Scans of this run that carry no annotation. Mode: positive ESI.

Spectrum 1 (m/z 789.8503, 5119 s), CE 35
771.5416 | 9999
733.5576 | 9540
743.1929 | 2334
661.9165 | 1922
772.5353 | 1461
547.8158 | 1437
513.5257 | 1279
505.1836 | 1271
581.4323 | 1249
627.1804 | 1236
727.6785 | 1171
601.6012 | 1053
734.4837 | 1047
596.6530 | 995
717.5474 | 984
557.4125 | 928
613.4963 | 922
392.6989 | 895
703.2183 | 868
315.2658 | 817
653.7136 | 751
725.3072 | 725
757.3875 | 718
441.4386 | 716
519.5751 | 694
511.3494 | 682
707.9525 | 680
489.3690 | 674

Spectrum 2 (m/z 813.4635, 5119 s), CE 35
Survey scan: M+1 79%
794.6069 | 9999
683.3842 | 7992
795.2931 | 6938
564.9912 | 6533
587.3873 | 5859
769.3970 | 4902
772.2637 | 4799
755.6061 | 3794
633.3503 | 3755
653.2134 | 3476
415.4581 | 3340
609.6443 | 3322
545.3915 | 3034
756.6219 | 3005
702.9346 | 2986
669.6352 | 2929
335.4005 | 2751
758.4183 | 2663
517.1229 | 2602
734.5849 | 2590
640.6879 | 2510
655.4189 | 2486
713.3092 | 2477
535.4650 | 2445
401.4163 | 2345
548.4538 | 2176
522.5294 | 2013
663.1483 | 2008

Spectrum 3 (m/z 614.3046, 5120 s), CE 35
595.3710 | 9999
596.3261 | 9101
570.6693 | 1970
327.7095 | 1551
555.1091 | 1433
293.2944 | 1376
521.3921 | 1350
583.4355 | 1295
571.5203 | 1255
540.4317 | 1254
497.4996 | 1243
515.2371 | 1216
424.9719 | 1142
567.5402 | 1058
386.4160 | 1056
597.6342 | 1042
400.2443 | 1030
335.7193 | 1027
354.7204 | 988
585.4946 | 970
519.9918 | 966
447.5426 | 956
441.4658 | 883
254.0248 | 862
319.1884 | 850
581.5858 | 832
279.2498 | 817
553.7002 | 799

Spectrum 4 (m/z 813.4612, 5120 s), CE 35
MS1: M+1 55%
795.4061 | 9999
732.5576 | 3667
767.2191 | 3191
505.4349 | 1898
519.5898 | 1770
794.5844 | 1711
791.1675 | 1639
651.4397 | 1590
587.6779 | 1472
731.8576 | 1466
345.0375 | 1443
533.7411 | 1438
506.4620 | 1406
602.1605 | 1328
399.4861 | 1244
668.8498 | 1172
438.0367 | 1121
725.5770 | 1102
635.5421 | 1083
772.0966 | 1036
781.7103 | 1033
630.6990 | 1030
443.4603 | 1018
336.9824 | 1016
495.9628 | 1016
696.3047 | 995
428.7374 | 947
503.0743 | 936

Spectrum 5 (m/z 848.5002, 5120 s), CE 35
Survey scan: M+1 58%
622.5609 | 9999
830.4446 | 7289
829.6332 | 4899
633.6391 | 3076
831.1334 | 2639
775.6858 | 2438
789.2949 | 2361
489.2781 | 2213
621.8300 | 2116
820.1835 | 1557
818.7601 | 1555
439.5038 | 1232
835.8150 | 1175
754.8787 | 1169
592.2865 | 1163
567.4333 | 1152
794.6303 | 1146
686.3159 | 1086
747.8900 | 1063
816.4573 | 1027
332.2802 | 1005
801.8196 | 973
812.5300 | 972
651.5122 | 953
428.3199 | 881
659.8786 | 876
579.1850 | 864
679.9209 | 850

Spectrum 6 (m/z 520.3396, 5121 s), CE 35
502.4157 | 9999
184.0736 | 3376
419.4073 | 487
503.2964 | 336
475.0615 | 300
272.1477 | 296
463.5083 | 258
473.9089 | 213

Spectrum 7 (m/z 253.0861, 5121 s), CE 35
150.9852 | 9999
197.0930 | 4899
225.2047 | 3003
238.0594 | 2143
211.1593 | 1816
217.1792 | 1577
168.9396 | 1323
183.0998 | 1061
209.0634 | 1013
129.0714 | 901
193.1318 | 831
207.2287 | 796
123.0455 | 758
166.9758 | 593
96.8990 | 583
175.0030 | 547
152.0537 | 485
81.0204 | 477
212.1167 | 468
147.0527 | 444
185.1310 | 424
223.8906 | 408
111.1458 | 398
121.1498 | 375
118.9302 | 360
210.0408 | 337
135.0086 | 306
165.0089 | 305

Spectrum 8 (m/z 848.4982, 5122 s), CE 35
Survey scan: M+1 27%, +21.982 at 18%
622.6354 | 9999
633.5495 | 6327
489.5471 | 4875
830.4023 | 4206
829.6431 | 3613
812.1103 | 2001
801.9778 | 1830
814.4644 | 1697
813.1417 | 1459
435.8409 | 1338
707.5067 | 1200
831.3942 | 1183
816.6266 | 1179
675.9398 | 1128
523.5602 | 1050
712.4195 | 890
721.5515 | 886
775.4318 | 873
825.4316 | 850
615.6422 | 834
835.4814 | 774
802.8526 | 743
714.5850 | 713
658.4780 | 695
789.6306 | 695
822.9105 | 695
507.3401 | 691
592.6121 | 682

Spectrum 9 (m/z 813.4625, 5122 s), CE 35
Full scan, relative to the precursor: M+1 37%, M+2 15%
795.4156 | 9999
498.6512 | 4877
785.5372 | 3393
755.5932 | 2790
679.4772 | 2614
741.6502 | 2517
471.5513 | 2356
667.4786 | 2342
465.2451 | 2082
672.4808 | 2027
778.1459 | 1957
777.1556 | 1882
771.5473 | 1608
769.7612 | 1572
605.6535 | 1531
547.9006 | 1512
509.1307 | 1444
727.3474 | 1423
701.3275 | 1398
475.9795 | 1355
499.5504 | 1304
247.2987 | 1282
556.6552 | 1255
717.7549 | 1250
756.4211 | 1242
477.2657 | 1219
541.3100 | 1201
697.6498 | 1146

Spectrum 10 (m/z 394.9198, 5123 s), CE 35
348.3079 | 9999
349.4182 | 2231
377.3412 | 2047
302.3748 | 1209
376.2126 | 861
146.9337 | 403
337.2755 | 295
353.2317 | 264
201.1202 | 220
335.3887 | 204

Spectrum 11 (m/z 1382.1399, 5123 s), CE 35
1295.4546 | 9999
1266.1675 | 7563
1351.6150 | 4755
1364.4340 | 3610
1363.4281 | 3513
1167.4642 | 3274
975.6356 | 2739
759.3201 | 2317
1199.1641 | 2162
1103.3276 | 1427
847.8378 | 1391

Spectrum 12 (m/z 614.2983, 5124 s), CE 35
595.6039 | 9999
596.3710 | 5366
590.8790 | 2270
567.9968 | 1896
479.6729 | 1782
597.3218 | 1736
583.2611 | 1632
551.4163 | 1556
543.4046 | 1479
553.7059 | 1449
225.7380 | 1415
439.4252 | 1337
309.1313 | 1319
333.3622 | 1305
577.5792 | 1286
393.1050 | 1276
293.2012 | 1273
542.5731 | 1272
383.1425 | 1263
509.3124 | 1254
349.3424 | 1200
539.1083 | 1169
229.1644 | 1140
556.7828 | 1020
541.8330 | 997
440.7539 | 996
423.4452 | 975
511.5510 | 948

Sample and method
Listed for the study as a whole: Petroselinum crispum, blank sample
Mass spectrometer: LTQ-FT (Thermo Fisher Scientific)
Run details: treatment: cultivation shelf grown; cultivar: Paramount; organism: Petroselinum crispum; tissue: shoot
Study: LC-MS analysis of parsley
